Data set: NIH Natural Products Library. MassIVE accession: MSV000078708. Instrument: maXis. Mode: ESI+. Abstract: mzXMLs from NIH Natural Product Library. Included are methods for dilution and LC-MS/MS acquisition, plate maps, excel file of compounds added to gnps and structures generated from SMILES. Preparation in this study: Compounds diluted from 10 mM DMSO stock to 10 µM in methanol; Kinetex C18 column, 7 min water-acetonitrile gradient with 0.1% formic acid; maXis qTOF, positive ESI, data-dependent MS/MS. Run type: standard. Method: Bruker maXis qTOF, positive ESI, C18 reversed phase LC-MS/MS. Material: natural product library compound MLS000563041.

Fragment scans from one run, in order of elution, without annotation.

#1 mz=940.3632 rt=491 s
strong (>30%): 481.285 482.275 544.286 300.156 328.153 768.537 880.671 377.886 919.281 310.145 145.062 880.653 698.465 913.149 141.984 226.948 361.247 282.145 198.993 199.083 525.297 640.660 409.181 425.214 460.032 547.286 656.433 937.766

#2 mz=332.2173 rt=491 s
strong (>30%): 240.269 278.036 180.865 242.277 275.104 213.148 102.924 330.160
medium (5-30%): 314.175 276.178 330.203 330.297 318.202

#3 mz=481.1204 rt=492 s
strong (>30%): 329.239 229.908 121.105 163.005 194.982 238.245 134.903 288.842 367.184 172.111 165.187 372.159 413.201 182.042 129.981 341.106 479.430 350.361 367.081 439.516 270.175 435.179 479.290 472.266 259.102 331.666 349.069 365.269

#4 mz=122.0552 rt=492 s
strong (>30%): 106.065 107.072 103.955

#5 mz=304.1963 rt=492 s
strong (>30%): 212.241
medium (5-30%): 302.174 213.240 261.108 287.143 288.129 289.174 129.168

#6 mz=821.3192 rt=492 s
strong (>30%): 270.977 216.918 800.442 439.132 289.099 574.753 422.334 737.386 297.086 382.329 811.420 431.388 560.853 478.654 523.361 543.934 614.910 817.634 239.143 361.161 375.866 786.059 818.653 233.070 265.974 401.680 749.487 579.314

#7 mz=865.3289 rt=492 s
strong (>30%): 226.947 526.393 751.014 254.907 200.123 293.106 517.268 252.874 483.797 205.115 312.027 175.950 388.879 439.174 504.225 635.432 755.055 129.993 132.166 172.111 472.119 307.247 312.822 412.793 158.972 608.221 259.138 452.279

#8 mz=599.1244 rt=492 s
strong (>30%): 184.897 390.274 371.165 562.849 199.094 535.321 596.921 117.087 249.989 240.965 179.063 312.340 483.368 569.379 215.125 158.960 345.168 226.952 596.377 597.456 596.581 597.398 283.262 532.364 597.364 435.378 545.388 313.135

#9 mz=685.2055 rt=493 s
strong (>30%): 243.940 683.417 131.070 378.304 682.449 108.086 681.459 576.410 306.849 172.090 546.356 682.420 311.289 313.241 575.422 121.015 392.302 428.244 636.406 605.437 481.266 518.405 643.005 679.767 175.038 438.815 643.596 682.428

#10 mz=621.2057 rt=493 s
strong (>30%): 240.959 385.179 618.450 619.423 242.958 264.247 619.533 619.450 315.984 251.048 619.078 565.723 278.219 326.230 212.117 233.133 337.369 107.972 618.598 617.910 95.117 150.140 219.105 387.245 618.427 184.885 312.291 539.358

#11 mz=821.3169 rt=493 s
strong (>30%): 158.965 234.137 819.520 262.154 299.192 787.040 371.168 188.060 814.551 804.545 818.530 184.890 189.022 350.234 765.370 259.900 785.522 255.237 414.221 164.145 264.166 357.143 572.593 291.880 325.956 439.766 660.498 751.520

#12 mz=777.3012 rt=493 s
strong (>30%): 775.526 700.365 775.580 445.280 614.663 329.242 341.157 158.962 221.079 434.008 216.927 387.197 665.432 183.940 223.088 265.070 175.032 262.083 292.997 323.138 715.137 156.993 353.209 370.050 593.172 711.231 250.877 145.960

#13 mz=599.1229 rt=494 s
strong (>30%): 312.325 365.227 156.066 191.055 107.964 397.180 597.606 226.949 309.126 453.753 539.348 314.192 505.364 357.121 384.191 483.363 595.521 596.592 179.009 596.361 214.953 586.497 597.326 577.413 123.951 284.263 302.195 340.356

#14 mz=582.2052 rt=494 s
strong (>30%): 283.264 579.410 501.711 551.353 184.883 318.987 107.974 227.950 200.137 226.945 326.373 243.114 465.349 540.870 575.760 229.133 296.348 115.109 459.733 475.233 508.335 580.478 525.301 447.294 472.906 158.964 499.346 514.293

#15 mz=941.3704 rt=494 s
strong (>30%): 881.648 302.177 374.155 881.706 430.907 880.653 132.113 330.196 158.962 181.042 625.636 445.813 828.545 265.967 277.104 295.164 226.948 254.138 569.715 709.766 116.051 360.155 531.689 586.295 311.141 323.117 330.152 502.335

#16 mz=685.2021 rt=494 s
strong (>30%): 311.306 683.418 599.417 683.466 658.724 532.883 566.816 210.962 320.136 548.776 291.877 582.996 243.937 311.924 158.967 226.945 335.902 388.855 172.898 527.352 297.276 583.892 252.873 325.310 423.311 253.057 681.916 338.372

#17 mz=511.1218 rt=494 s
strong (>30%): 182.894 140.077 243.794 185.902 116.055 132.982 297.007 268.006 122.090 509.269 209.082 119.081 441.278 509.367 247.885 357.136 409.789 508.398 509.462 471.085 334.794 245.856 509.331 161.036
medium (5-30%): 399.301 420.793 272.788 490.372

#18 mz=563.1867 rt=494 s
strong (>30%): 561.381 281.305 168.938 547.397 173.084 282.294 158.975 417.874 154.104 226.951 426.454 450.110 543.206 372.178 413.245 560.410 256.979 357.151 424.245 283.267 359.864 560.376
medium (5-30%): 339.255 444.323 240.950 274.879 281.151 291.969

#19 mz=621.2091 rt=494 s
strong (>30%): 619.408 619.442 563.523 618.602 215.119 283.267 226.956 619.285 219.169 618.913 619.428 478.919 340.348 516.449 537.422 537.496 129.983 193.121 265.118 438.494 477.287 619.617 532.267 585.408 598.370 619.329 619.367 343.222

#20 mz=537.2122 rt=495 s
strong (>30%): 361.274 289.796 184.883 389.173 299.154 188.093 299.312 535.320 244.127 185.888 385.163 166.872 288.280 453.278 534.339 188.153 269.844 385.190 474.426 535.386 453.066 107.974 273.788 298.342 129.988 534.676 396.182 469.355

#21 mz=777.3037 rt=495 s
strong (>30%): 775.525 379.125 678.469 265.114 732.173 394.966 279.159 496.881 774.056 319.748 629.949 479.198 678.029 371.161 717.513 774.646 558.103 773.574 226.975 315.131 403.308 216.918 265.052 356.072 360.325 496.446 182.082 413.286

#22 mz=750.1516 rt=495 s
strong (>30%): 709.376 711.376 710.382
medium (5-30%): 712.381 693.354 695.349 335.056 694.354 747.563 713.369 522.245 506.326 416.273 706.811 564.237 631.423 186.973 698.170 593.822 507.707 224.103 413.261 470.327 508.196 681.407 690.346 637.268 653.314

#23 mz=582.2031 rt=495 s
strong (>30%): 184.888 429.179 457.862 393.180 573.098 176.047 184.978 582.210 174.929 260.057 450.215 574.509 158.962 283.277 357.151 242.923 255.230 377.213 411.132 176.928 579.381 580.143 228.955 182.894 315.114 158.127 234.893 242.953

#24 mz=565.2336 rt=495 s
strong (>30%): 563.373
medium (5-30%): 562.391 282.284 226.957 293.880 242.946 282.220 158.964 222.957 562.546 337.673 186.894 544.672 563.282 377.282 501.270 532.859 186.913 309.907 523.351 240.953 562.329 563.571 220.027 227.077 107.962 317.173 411.346

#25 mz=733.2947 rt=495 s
strong (>30%): 158.969 466.221 135.009 549.238 163.112 191.099 607.445 173.079 240.956 411.100 706.266 226.952 247.121 463.925 715.659 361.330 601.349 562.083 695.548 269.870 296.989 405.333 443.463 543.400 615.793 731.414 107.972 129.988

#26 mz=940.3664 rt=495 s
strong (>30%): 374.163 880.661 226.953 328.157 769.529 248.148 829.533 220.184 828.554 362.269 273.143 698.780
medium (5-30%): 347.171 282.180 345.260 346.172 243.932 284.166 400.233 872.605 526.378 794.500 107.060 207.129 310.145 107.970 254.144 673.342

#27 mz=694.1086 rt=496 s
strong (>30%): 653.315 655.318 311.294 654.312 360.318
medium (5-30%): 639.282 637.284 575.354 309.297 638.281 692.459 269.857 243.856 158.962 637.570 385.241 450.228 691.463 391.082 472.166 154.089 312.280 358.152 407.195 455.208 640.282 153.009 467.156

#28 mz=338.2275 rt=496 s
strong (>30%): 135.116 111.121 107.087 95.087 121.100 149.130 154.160 97.072 256.257 129.089 303.297 147.114 106.074 110.102 114.090 100.075 111.083 113.109 137.092 191.188 128.107 198.222 142.119 263.125 167.139 170.195 139.105 96.088

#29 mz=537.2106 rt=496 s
strong (>30%): 129.990 282.776 534.368 274.134 196.136 202.864 158.977 200.129 177.015 535.247 333.150 137.094 535.279 318.806 243.120 489.311 174.023 482.275 369.197
medium (5-30%): 339.109 231.789 299.158 517.073 509.381 375.256

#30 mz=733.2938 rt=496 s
strong (>30%): 226.950 406.276 308.986 165.152 529.273 561.433 255.835 492.406 549.327 572.379 722.609 501.212 324.141 163.112 464.753 142.953 399.214 441.149 477.266 264.923 135.007 225.126 731.425 129.986 600.871 717.935 465.285 363.179
